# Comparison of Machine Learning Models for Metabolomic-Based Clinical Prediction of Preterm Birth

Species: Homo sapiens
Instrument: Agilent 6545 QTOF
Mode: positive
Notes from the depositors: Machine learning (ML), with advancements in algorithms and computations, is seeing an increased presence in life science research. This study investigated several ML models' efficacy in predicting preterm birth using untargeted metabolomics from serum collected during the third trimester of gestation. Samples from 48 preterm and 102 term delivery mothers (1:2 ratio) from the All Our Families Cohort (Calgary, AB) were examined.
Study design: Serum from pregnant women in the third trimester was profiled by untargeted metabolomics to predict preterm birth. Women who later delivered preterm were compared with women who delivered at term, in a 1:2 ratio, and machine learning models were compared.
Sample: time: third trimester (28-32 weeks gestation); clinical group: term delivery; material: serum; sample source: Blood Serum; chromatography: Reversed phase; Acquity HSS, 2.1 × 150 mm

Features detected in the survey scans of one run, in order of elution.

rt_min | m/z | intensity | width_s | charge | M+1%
13.96 | 77.940 | 3.8e2 | 13 | - | -
13.98 | 124.087 | 1.0e3 | 98 | - | -
13.98 | 117.959 | 3.7e2 | 10 | - | -
14.05 | 617.473 | 5.6e2 | 7 | - | -
14.05 | 254.247 | 3.8e2 | 10 | - | -
14.07 | 274.273 | 5.0e2 | 11 | - | -
14.08 | 519.400 | 9.0e2 | 4 | 1 | 33
14.08 | 542.476 | 5.8e2 | 4 | - | -
14.08 | 460.268 | 5.1e2 | 23 | - | -
14.08 | 708.510 | 4.7e2 | 11 | - | -
14.08 | 382.224 | 4.1e2 | 4 | - | -
14.08 | 388.211 | 3.6e2 | 5 | - | -
14.10 | 107.966 | 6.5e2 | 106 | - | -
14.20 | 90.976 | 4.0e2 | 21 | - | -
14.21 | 103.955 | 2.0e3 | 101 | - | -
14.21 | 116.952 | 3.6e2 | 11 | - | -
14.21 | 187.983 | 3.4e2 | 21 | - | -
14.27 | 254.247 | 3.8e2 | 9 | - | -
14.27 | 522.596 | 1.2e3 | 74 | - | -
14.29 | 338.340 | 3.5e2 | 5 | - | -
14.31 | 226.216 | 3.6e2 | 3 | - | -
14.36 | 80.940 | 3.4e2 | 4 | - | -
14.38 | 523.599 | 5.0e2 | 78 | - | -
14.39 | 436.341 | 8.1e2 | 6 | - | -
14.39 | 123.964 | 3.4e2 | 5 | - | -
14.40 | 413.265 | 1.7e3 | 6 | 1 | 24
14.43 | 116.952 | 3.9e2 | 9 | - | -
14.47 | 90.976 | 3.5e2 | 5 | - | -
14.47 | 393.296 | 1.3e3 | 4 | - | -
14.54 | 629.233 | 6.5e2 | 6 | - | -
14.55 | 299.139 | 7.3e2 | 7 | - | -
14.55 | 584.261 | 5.9e2 | 6 | - | -
14.55 | 284.115 | 5.1e2 | 5 | - | -
14.56 | 708.510 | 3.4e2 | 10 | - | -
14.58 | 388.210 | 3.6e2 | 5 | - | -
14.59 | 254.247 | 3.8e2 | 20 | - | -
14.65 | 274.273 | 3.7e2 | 27 | - | -
14.65 | 268.264 | 3.8e2 | 1 | - | -
14.66 | 460.269 | 3.8e2 | 12 | - | -
14.69 | 619.489 | 6.1e2 | 6 | - | -
14.69 | 187.983 | 5.5e2 | 17 | - | -
14.70 | 118.086 | 4.4e2 | 13 | - | -
14.70 | 339.344 | 4.8e2 | 6 | - | -
14.71 | 281.247 | 3.4e2 | 4 | - | -
14.71 | 111.020 | 1.0e3 | 12 | - | -
14.72 | 84.945 | 7.5e2 | 13 | - | -
14.72 | 146.955 | 3.4e2 | 9 | - | -
14.73 | 77.940 | 9.6e2 | 14 | - | -
14.73 | 244.885 | 5.1e2 | 16 | - | -
14.74 | 101.964 | 1.1e3 | 11 | - | -
14.74 | 79.997 | 5.7e2 | 8 | - | -
14.74 | 138.980 | 4.2e2 | 7 | - | -
14.74 | 119.974 | 4.5e2 | 16 | - | -
14.74 | 74.938 | 4.0e2 | 8 | - | -
14.75 | 161.969 | 6.2e2 | 20 | - | -
14.75 | 141.983 | 1.2e3 | 13 | - | -
14.75 | 92.006 | 9.5e2 | 8 | - | -
14.75 | 93.956 | 8.4e2 | 15 | - | -
14.75 | 174.956 | 7.7e2 | 10 | - | -
14.75 | 112.018 | 5.1e2 | 16 | - | -
14.75 | 95.951 | 5.0e2 | 16 | - | -
14.76 | 118.967 | 1.7e3 | 15 | - | -
14.76 | 245.879 | 1.3e3 | 14 | - | -
14.76 | 160.949 | 1.3e3 | 13 | - | -
14.76 | 117.979 | 1.2e3 | 14 | - | -
14.76 | 133.930 | 1.1e3 | 9 | - | -
14.76 | 70.991 | 7.3e2 | 7 | - | -
14.76 | 252.973 | 6.4e2 | 11 | - | -
14.76 | 92.948 | 5.6e2 | 12 | - | -
14.76 | 125.972 | 4.5e2 | 17 | - | -
14.76 | 119.956 | 3.7e2 | 5 | - | -
14.76 | 57.934 | 3.6e2 | 5 | - | -
14.76 | 91.008 | 1.7e3 | 9 | - | -
14.76 | 69.994 | 1.7e3 | 8 | - | -
14.76 | 78.999 | 1.5e3 | 9 | - | -
14.76 | 142.991 | 1.3e3 | 15 | - | -
14.76 | 92.503 | 1.1e3 | 9 | - | -
14.76 | 102.955 | 7.3e2 | 14 | - | -
14.76 | 176.953 | 6.8e2 | 9 | - | -
14.76 | 135.926 | 6.7e2 | 9 | - | -
14.76 | 126.967 | 6.7e2 | 11 | - | -
14.76 | 147.952 | 5.5e2 | 14 | - | -
14.77 | 116.952 | 9.2e2 | 13 | - | -
14.77 | 188.978 | 8.2e2 | 14 | - | -
14.77 | 100.075 | 5.0e2 | 11 | - | -
14.77 | 205.968 | 3.4e2 | 3 | - | -
14.77 | 127.073 | 1.1e3 | 4 | - | -
14.78 | 162.945 | 4.9e2 | 11 | - | -
14.78 | 430.912 | 4.0e2 | 4 | - | -
14.81 | 299.258 | 4.7e2 | 8 | - | -
14.81 | 423.250 | 4.1e2 | 22 | - | -
14.82 | 123.080 | 3.9e2 | 4 | - | -
14.82 | 281.247 | 7.4e2 | 9 | - | -
14.90 | 619.489 | 8.3e2 | 11 | - | -
14.90 | 317.268 | 4.7e2 | 9 | - | -
14.91 | 653.427 | 7.1e2 | 12 | 1 | 36
15.05 | 115.964 | 1.2e3 | 2 | - | -
15.05 | 99.969 | 8.3e2 | 3 | - | -
15.11 | 430.912 | 3.7e2 | 12 | - | -
16.96 | 925.014 | 3.6e2 | 47 | - | -
18.02 | 925.014 | 3.6e2 | 27 | - | -
18.62 | 925.013 | 3.4e2 | 9 | - | -
